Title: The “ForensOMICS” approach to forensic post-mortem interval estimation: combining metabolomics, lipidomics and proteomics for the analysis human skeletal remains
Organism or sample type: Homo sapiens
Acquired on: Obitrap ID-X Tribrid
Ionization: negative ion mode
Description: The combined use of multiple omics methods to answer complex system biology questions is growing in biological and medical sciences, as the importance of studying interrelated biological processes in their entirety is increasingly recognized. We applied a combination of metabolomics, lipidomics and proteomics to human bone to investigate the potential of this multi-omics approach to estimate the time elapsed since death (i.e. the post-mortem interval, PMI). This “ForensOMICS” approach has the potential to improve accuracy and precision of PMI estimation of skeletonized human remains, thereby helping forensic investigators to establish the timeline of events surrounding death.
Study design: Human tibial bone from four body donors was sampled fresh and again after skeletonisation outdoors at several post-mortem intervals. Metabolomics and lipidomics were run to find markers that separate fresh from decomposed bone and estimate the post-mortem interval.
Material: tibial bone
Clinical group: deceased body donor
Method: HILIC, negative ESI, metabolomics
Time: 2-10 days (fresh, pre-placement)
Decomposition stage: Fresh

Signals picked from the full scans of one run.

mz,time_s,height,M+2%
650.865,708,9.1e4,-
911.676,708,8.0e4,-
894.649,708,5.3e4,-
646.853,708,4.2e4,-
944.621,708,3.8e4,-
869.630,709,1.5e5,-
582.878,709,1.4e5,-
909.677,709,1.1e5,-
780.822,709,4.1e4,-
411.268,709,5.0e4,-
946.647,709,4.7e4,-
702.806,710,4.4e4,-
568.833,710,3.8e4,-
766.726,711,4.7e4,-
810.752,711,3.8e4,-
438.872,712,4.3e4,-
368.888,724,1.3e5,-
452.920,724,1.6e5,-
498.845,725,5.6e4,-
780.742,726,1.0e5,14
824.768,726,5.0e4,-
492.896,727,4.4e4,-
706.817,729,3.7e4,-
374.905,729,9.3e4,-
412.121,729,6.8e4,-
578.866,729,6.3e4,-
698.794,729,3.7e4,-
712.835,730,6.3e4,-
570.842,731,4.0e4,-
426.846,731,3.9e4,-
572.849,732,1.1e5,-
638.830,732,4.7e4,-
754.547,732,4.1e4,-
650.865,733,9.5e4,-
430.858,733,4.6e4,-
566.832,733,6.2e4,-
500.848,733,4.2e4,-
438.872,733,4.2e4,-
494.833,733,3.9e4,-
369.239,734,2.2e5,-
384.933,734,1.7e5,-
576.861,734,1.3e5,-
368.245,734,1.3e5,-
504.862,734,1.2e5,-
644.848,734,1.0e5,-
510.879,734,8.2e4,-
482.331,734,7.4e4,-
718.852,734,5.4e4,-
530.368,734,5.1e4,-
702.806,734,4.5e4,-
945.645,734,8.8e4,-
483.326,734,8.4e4,-
439.281,734,7.9e4,44
978.760,734,6.8e4,58
588.895,734,6.7e4,-
998.686,734,4.7e4,-
947.647,734,4.3e4,-
646.853,734,3.9e4,-
582.878,735,1.4e5,-
909.677,735,1.4e5,-
826.586,735,8.2e4,-
796.594,735,7.2e4,-
797.591,735,6.5e4,-
755.543,735,4.7e4,-
828.584,735,4.1e4,-
681.505,735,3.7e4,-
870.630,736,1.1e5,15
708.823,736,5.5e4,-
411.268,736,5.3e4,-
632.806,736,3.8e4,-
753.544,736,8.3e4,-
409.289,736,4.4e4,-
630.807,736,3.8e4,-
568.834,736,3.7e4,-
481.328,737,2.0e5,-
559.344,737,1.9e5,14
795.591,737,1.5e5,-
825.584,737,1.4e5,-
436.875,737,1.3e5,-
394.261,737,8.1e4,-
847.666,737,7.7e4,-
508.347,737,7.2e4,-
648.368,737,6.4e4,58
726.384,737,6.3e4,-
831.560,737,5.7e4,-
903.598,737,5.5e4,-
997.682,737,5.0e4,-
562.820,737,4.9e4,-
987.692,737,3.9e4,-
798.592,737,3.7e4,-
868.632,737,1.8e5,-
869.630,737,1.7e5,-
520.908,737,1.1e5,-
911.677,737,9.2e4,-
827.583,737,8.1e4,-
517.297,737,6.6e4,-
946.647,737,6.4e4,-
634.819,737,5.9e4,-
874.611,737,5.5e4,-
894.649,737,5.5e4,-
684.337,737,5.4e4,-
606.321,737,4.4e4,-
977.757,738,8.2e4,-
640.836,738,7.4e4,-
574.846,738,4.3e4,-
780.822,738,3.9e4,-
1077.835,738,3.9e4,-
442.892,738,9.5e4,-
506.859,738,4.5e4,-
901.746,745,3.9e4,21
424.909,750,4.5e4,-
412.121,751,6.6e4,-
1053.880,751,5.4e4,28
489.284,751,4.7e4,-
517.297,751,5.6e4,-
444.889,751,3.9e4,-
712.835,753,7.8e4,-
570.842,753,3.9e4,-
358.859,753,3.9e4,-
630.807,754,4.6e4,-
634.819,754,5.8e4,-
808.772,754,5.0e4,-
726.384,755,5.1e4,-
442.892,757,1.0e5,-
702.806,758,4.6e4,-
508.874,758,1.5e5,-
368.888,758,1.3e5,-
566.832,758,6.8e4,-
500.848,758,4.5e4,-
684.337,758,4.3e4,-
636.821,758,3.9e4,-
452.920,759,1.5e5,-
640.836,759,7.9e4,-
438.872,759,4.6e4,-
776.810,759,3.7e4,-
576.861,759,1.3e5,-
650.865,759,9.5e4,-
644.848,760,1.0e5,44
659.399,760,8.3e4,18
718.852,760,5.8e4,-
559.344,761,1.6e5,-
873.607,761,5.1e4,-
831.560,761,4.1e4,-
578.866,761,6.1e4,-
530.368,761,5.0e4,-
606.321,761,4.6e4,-
681.505,761,4.0e4,-
649.370,761,3.7e4,-
436.875,762,1.4e5,-
510.879,762,9.2e4,-
588.895,762,6.8e4,-
797.591,762,6.6e4,-
708.823,762,5.6e4,-
568.834,762,4.0e4,-
945.645,762,1.1e5,-
706.816,762,4.0e4,-
484.328,762,3.8e4,-
562.820,763,4.3e4,-
825.584,763,4.1e4,80
504.862,763,1.4e5,-
572.849,763,1.1e5,39
439.281,763,1.1e5,33
753.544,763,8.3e4,-
508.347,763,7.1e4,-
936.696,763,5.8e4,30
987.692,763,5.4e4,43
1119.881,763,5.2e4,-
411.268,763,5.2e4,-
430.858,763,4.3e4,-
409.289,763,4.2e4,-
656.882,763,4.0e4,-
698.794,763,3.9e4,-
909.677,764,1.9e5,75
795.591,764,1.2e5,-
894.649,764,8.3e4,38
946.648,764,7.4e4,28
881.661,764,7.4e4,-
981.674,764,5.7e4,-
1049.797,764,5.0e4,60
506.859,764,4.5e4,-
560.883,764,3.8e4,-
496.831,764,3.7e4,-
977.757,765,1.1e5,76
370.885,765,5.8e4,-
560.346,765,5.2e4,-
1091.842,765,5.0e4,80
991.636,765,3.9e4,44
874.610,765,3.9e4,-
582.878,765,1.5e5,-
394.261,765,8.0e4,-
498.845,765,7.6e4,-
648.368,765,6.7e4,-
494.833,765,5.2e4,-
780.822,765,4.2e4,-
426.846,765,3.9e4,-
374.905,766,1.0e5,-
755.543,766,4.2e4,-
520.908,766,1.1e5,-
638.829,766,5.1e4,-
770.793,766,3.7e4,-
